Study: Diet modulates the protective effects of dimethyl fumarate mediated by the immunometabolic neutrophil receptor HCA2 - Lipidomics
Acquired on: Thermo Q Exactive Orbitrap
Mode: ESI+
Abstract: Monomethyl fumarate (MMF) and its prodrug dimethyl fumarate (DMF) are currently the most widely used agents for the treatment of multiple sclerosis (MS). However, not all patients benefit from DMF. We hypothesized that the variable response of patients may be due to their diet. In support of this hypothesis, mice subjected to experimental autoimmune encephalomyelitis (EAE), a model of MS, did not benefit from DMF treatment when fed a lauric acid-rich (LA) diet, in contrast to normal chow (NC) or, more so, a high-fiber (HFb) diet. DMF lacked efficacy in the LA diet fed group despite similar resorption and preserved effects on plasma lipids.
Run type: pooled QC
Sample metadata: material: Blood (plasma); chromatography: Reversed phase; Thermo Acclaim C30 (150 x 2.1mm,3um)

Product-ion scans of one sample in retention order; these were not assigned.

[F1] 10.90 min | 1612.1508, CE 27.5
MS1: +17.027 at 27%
Peak m/z,relative abundance
184.0740,100

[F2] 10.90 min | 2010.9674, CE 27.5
Peak m/z,relative abundance
146.9822,31
146.9914,5
184.0741,97
198.0892,9
234.3724,5
242.9960,4
243.0206,4
276.2433,6
302.2808,5
315.7454,5
599.5048,19
625.5215,16
627.5355,12
649.5208,100
650.5246,27
723.4959,9
749.5164,10
773.5089,38
774.5105,12
782.5667,11
832.5911,36
916.5813,6
1092.4808,7
1524.2744,7

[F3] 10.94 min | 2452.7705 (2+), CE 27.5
Peak m/z,relative abundance
627.5381,8
649.5193,89
650.5215,17
773.5120,61
774.5154,14
832.5856,100
833.5895,22
1642.1962,9
1643.1705,6

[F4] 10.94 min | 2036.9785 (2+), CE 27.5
Peak m/z,relative abundance
625.5181,9
626.5236,4
627.5372,7
649.5189,100
650.5224,38
651.5293,6
749.5145,6
773.5117,63
774.5151,28
775.5245,5
808.5875,11
809.5854,6
810.6028,20
811.6065,6
824.6185,4
832.5854,91
833.5884,43
834.5891,10

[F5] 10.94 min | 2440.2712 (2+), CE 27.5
Peak m/z,relative abundance
625.5232,10
627.5361,6
649.5192,86
650.5236,30
651.5287,5
749.5158,8
773.5120,62
774.5148,23
808.5864,11
809.5800,6
810.6020,8
824.6259,4
832.5855,100
833.5885,42
834.5912,8
1642.1864,7
1643.1901,7

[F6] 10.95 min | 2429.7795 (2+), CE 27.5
Peak m/z,relative abundance
341.3073,5
599.5030,11
625.5162,11
626.5244,5
627.5388,7
649.5192,100
650.5223,53
651.5250,11
723.4977,6
724.5014,5
749.5114,7
773.5126,70
774.5162,37
775.5175,9
782.5696,20
783.5786,9
808.5829,14
809.5885,7
810.6014,13
824.6196,6
825.6236,4
832.5850,97
833.5911,64
834.5909,17
1620.1787,4
1643.1833,5
1644.1931,5

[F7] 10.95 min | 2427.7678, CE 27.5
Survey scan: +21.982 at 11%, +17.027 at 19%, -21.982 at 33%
Peak m/z,relative abundance
184.0740,19
198.0894,10
599.5016,5
627.5388,7
649.5190,100
650.5214,21
723.4966,7
773.5112,40
774.5167,9
782.5701,7
832.5868,45
833.5895,8

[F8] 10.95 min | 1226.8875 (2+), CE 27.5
Peak m/z,relative abundance
184.0739,100
506.3602,4
625.5228,13
626.5232,8
627.5392,9
628.5370,5
649.5185,75
650.5247,36
651.5311,10
749.5181,5
750.5198,4
773.5118,33
774.5121,16
775.5202,5
808.5840,6
809.5960,6
810.6054,12
832.5853,32
833.5905,21
834.6043,4

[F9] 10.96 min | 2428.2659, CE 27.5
Peak m/z,relative abundance
184.0738,15
198.0892,9
341.3085,4
599.5048,11
627.5390,7
649.5190,100
650.5209,30
723.4958,7
773.5121,44
774.5154,14
782.5626,9
832.5867,40
833.5820,13

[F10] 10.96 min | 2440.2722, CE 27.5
Peak m/z,relative abundance
184.0739,44
198.0893,14
237.8636,4
317.7953,5
341.3077,6
403.9724,5
625.5225,13
649.5189,100
650.5242,30
749.5105,9
773.5142,46
774.5199,18
808.5861,7
832.5873,52
833.5922,20
862.8126,7

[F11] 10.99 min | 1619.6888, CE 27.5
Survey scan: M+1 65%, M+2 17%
Peak m/z,relative abundance
146.9823,9
184.0740,100
625.5198,6
626.5247,5
649.5182,10
650.5222,10
773.5093,4
810.6036,5

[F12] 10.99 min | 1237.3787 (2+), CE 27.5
Peak m/z,relative abundance
341.3073,5
627.5355,8
649.5188,100
650.5225,27
773.5114,46
774.5154,13
832.5854,46
833.5903,13

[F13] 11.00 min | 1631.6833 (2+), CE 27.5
Peak m/z,relative abundance
341.3058,4
526.3342,6
603.5390,5
625.5185,21
626.5236,11
627.5355,13
649.5192,100
650.5210,42
651.5220,10
749.5154,9
750.5178,9
773.5118,57
774.5156,26
775.5161,9
808.5859,17
809.5883,12
810.6029,11
832.5856,59
833.5905,35
834.5969,10

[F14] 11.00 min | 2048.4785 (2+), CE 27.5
Peak m/z,relative abundance
627.5355,8
649.5189,100
650.5223,35
651.5256,8
773.5115,64
774.5154,25
775.5206,5
808.5835,4
832.5852,85
833.5916,38
834.5961,8
1642.1714,6
1643.1836,4

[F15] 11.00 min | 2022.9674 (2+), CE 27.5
Peak m/z,relative abundance
341.3073,4
444.1493,4
542.0918,4
599.5059,8
603.5315,5
625.5208,20
627.5363,8
649.5173,100
650.5206,22
723.4845,9
749.5136,15
773.5136,62
774.5165,16
782.5717,12
808.5841,25
809.5816,7
824.6187,6
832.5854,81
833.5996,19
834.5876,6
1008.8201,5
1958.3108,6

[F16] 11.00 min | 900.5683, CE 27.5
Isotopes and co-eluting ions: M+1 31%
Peak m/z,relative abundance
86.0968,30
91.9478,10
91.9543,15
146.9821,49
341.3047,7
627.5338,6
649.5196,100
773.5165,29
832.5849,18

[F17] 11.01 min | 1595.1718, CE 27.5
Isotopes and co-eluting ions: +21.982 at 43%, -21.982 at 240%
Peak m/z,relative abundance
146.9824,31
184.0740,100
198.0892,8
603.5366,10
604.5437,6
625.5192,37
626.5216,20
649.5226,6
749.5112,17
750.5148,11
808.5890,17
809.5919,12

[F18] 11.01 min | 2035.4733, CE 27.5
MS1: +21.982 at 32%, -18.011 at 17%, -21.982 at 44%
Peak m/z,relative abundance
146.9821,21
184.0734,12
198.0891,10
506.3624,4
603.5376,8
617.1791,5
625.5196,22
626.5250,8
627.5353,7
649.5185,100
650.5262,19
749.5052,9
773.5157,32
773.6555,5
774.5261,7
808.5900,12
832.5853,42
833.5911,7
1656.9937,5

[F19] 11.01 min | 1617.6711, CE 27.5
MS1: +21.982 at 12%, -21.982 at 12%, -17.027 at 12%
Peak m/z,relative abundance
124.2130,4
138.6042,4
146.9822,48
148.7874,4
184.0738,22
198.0892,10
239.0800,5
239.1043,5
280.8306,5
305.1044,6
309.2598,6
358.2108,5
599.5145,10
603.5404,20
625.5172,59
627.5394,7
648.5743,9
649.5193,100
749.5165,33
773.5137,39
808.5819,28
832.5894,25
846.4470,7
1206.8885,8
1268.4830,7
1462.4283,7

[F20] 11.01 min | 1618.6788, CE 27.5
Peak m/z,relative abundance
146.9823,51
184.0741,8
198.0898,8
341.3062,6
603.5374,18
625.5194,66
626.5278,6
627.5366,8
649.5186,100
650.5223,11
749.5133,35
773.5113,38
774.5192,5
808.5858,31
832.5859,24

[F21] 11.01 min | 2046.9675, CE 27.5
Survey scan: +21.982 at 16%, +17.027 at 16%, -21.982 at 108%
Peak m/z,relative abundance
146.9820,50
158.2835,8
184.0737,35
198.0897,19
207.7728,8
213.2523,8
223.4741,9
260.2912,11
289.2356,13
448.0381,11
558.5815,14
603.5333,16
604.5443,15
625.5170,70
626.5243,34
627.5371,17
649.5198,100
650.5235,41
651.5245,17
749.5126,38
750.5141,21
773.5156,45
808.5807,47
809.5812,24
832.5834,36
833.5882,16

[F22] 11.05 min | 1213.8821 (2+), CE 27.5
Peak m/z,relative abundance
211.5484,8
293.5690,9
404.6141,12
603.5400,15
625.5179,100
626.5231,21
649.5151,73
650.5255,14
749.5107,71
750.5157,18
772.7684,11
773.5078,51
774.5244,12
808.5870,73
809.5896,29
832.5831,29
1077.1790,12
1251.5209,12
1371.4752,12
1917.2214,15

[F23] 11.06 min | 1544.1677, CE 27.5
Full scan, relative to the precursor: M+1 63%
Peak m/z,relative abundance
184.0740,100
186.9874,4
353.2981,4
534.8275,5
545.1238,5
707.0251,6
1095.5486,6

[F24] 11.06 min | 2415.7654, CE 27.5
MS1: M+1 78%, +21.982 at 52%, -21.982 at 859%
Peak m/z,relative abundance
168.7931,25
184.0736,100
190.8828,30
247.2065,30
514.9099,47
540.7888,36
625.5237,91
626.5205,78
749.5145,56
1019.7829,56

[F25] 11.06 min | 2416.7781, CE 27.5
Peak m/z,relative abundance
166.8345,13
184.0741,100
198.0882,14
230.8562,16
235.5062,18
305.3453,15
393.0696,20
625.5219,65
626.5160,39
649.5284,25
749.5209,31
808.5878,69
809.5909,34
1046.8080,29

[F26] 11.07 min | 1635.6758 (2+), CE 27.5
Peak m/z,relative abundance
276.9963,29
603.5353,52
625.5200,60
749.5201,63
786.5959,49
787.2248,46
808.5852,100
832.1237,43
1185.6919,49
1965.7028,49
2027.4629,70

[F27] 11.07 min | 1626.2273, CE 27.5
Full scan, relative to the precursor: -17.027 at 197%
Peak m/z,relative abundance
113.8502,4
125.0008,5
137.0196,5
140.2885,5
147.6595,6
180.1698,6
184.0739,100
185.0771,10
186.0781,7
229.3883,6
231.3751,7
272.4217,8
311.7144,9
653.2115,11
809.6056,12

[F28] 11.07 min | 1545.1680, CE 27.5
Peak m/z,relative abundance
184.0740,100
586.9492,5
761.9444,5
1436.7241,5

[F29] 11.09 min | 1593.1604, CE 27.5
Peak m/z,relative abundance
116.4758,28
146.9825,35
162.6643,24
184.0742,100
194.3395,25
198.0910,33
201.3038,30
233.5699,30
299.5730,34
381.5970,41
419.5073,38
502.3301,72
625.5237,63
749.5253,42
864.8472,46
986.8992,38

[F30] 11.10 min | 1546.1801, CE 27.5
Peak m/z,relative abundance
184.0740,100

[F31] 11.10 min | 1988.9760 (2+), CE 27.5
Peak m/z,relative abundance
603.5373,18
604.5413,8
625.5188,72
626.5225,34
627.5237,8
749.5120,63
750.5154,27
751.5203,6
786.6039,8
808.5854,100
809.5887,60
810.5939,16
1594.1965,5
1595.1862,5
1596.1567,4

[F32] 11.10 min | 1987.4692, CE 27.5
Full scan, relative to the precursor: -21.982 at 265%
Peak m/z,relative abundance
146.9823,39
184.0738,15
198.0895,11
465.2388,4
502.3344,4
603.5360,28
625.5187,100
626.5211,19
749.5128,59
750.5219,8
808.5847,55
809.5927,15

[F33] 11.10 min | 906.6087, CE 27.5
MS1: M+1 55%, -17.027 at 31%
Peak m/z,relative abundance
91.9508,100
137.1157,12
166.9301,13
384.0309,13
440.0665,15
441.3977,16
510.0309,13
553.7971,14

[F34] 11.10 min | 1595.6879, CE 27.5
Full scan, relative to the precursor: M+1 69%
Peak m/z,relative abundance
146.9822,40
184.0739,100
198.0896,7
603.5379,16
604.5405,11
625.5186,54
626.5229,38
749.5126,27
750.5148,19
808.5853,24
809.5875,20
810.5973,4

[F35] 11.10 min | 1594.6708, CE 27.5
Peak m/z,relative abundance
146.9823,47
184.0740,7
198.0897,5
465.2400,4
603.5367,28
625.5187,100
626.5215,9
749.5118,50
750.5175,5
808.5854,44
809.5921,5

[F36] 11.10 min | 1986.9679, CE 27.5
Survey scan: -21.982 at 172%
Peak m/z,relative abundance
146.9820,32
184.0740,27
198.0896,22
296.8999,5
474.9061,6
502.3291,22
503.3318,10
506.3637,21
507.3659,7
507.5410,10
507.6071,9
592.0780,6
603.5352,26
625.5192,100
701.6354,6
749.5108,52
777.9713,7
806.5826,9
808.5843,79
824.5454,9
825.5526,8
1029.7180,7
1090.2473,7
1199.3854,8
1391.0896,7
1600.8344,8
1945.3525,7

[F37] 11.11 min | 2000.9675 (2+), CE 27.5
Peak m/z,relative abundance
586.3220,5
603.5348,19
604.5408,9
625.5191,69
626.5225,33
627.5289,8
649.5198,16
650.5250,7
651.5345,8
749.5127,57
750.5104,28
751.5247,7
773.5077,11
808.5845,100
809.5891,45
810.5963,16
832.5949,16
833.5861,11
834.6056,11
1364.6895,5
1948.0751,5
2270.2219,5
3958.8523,6

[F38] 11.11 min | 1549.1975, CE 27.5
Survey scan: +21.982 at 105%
Peak m/z,relative abundance
184.0739,100
185.0776,14
186.0780,6

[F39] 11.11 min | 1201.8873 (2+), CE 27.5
Peak m/z,relative abundance
603.5374,28
625.5193,100
626.5244,26
749.5118,61
750.5154,18
808.5866,63
809.5869,25

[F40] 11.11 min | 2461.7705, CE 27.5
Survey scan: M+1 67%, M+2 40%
Peak m/z,relative abundance
184.0740,100
786.6034,11
1837.5411,4
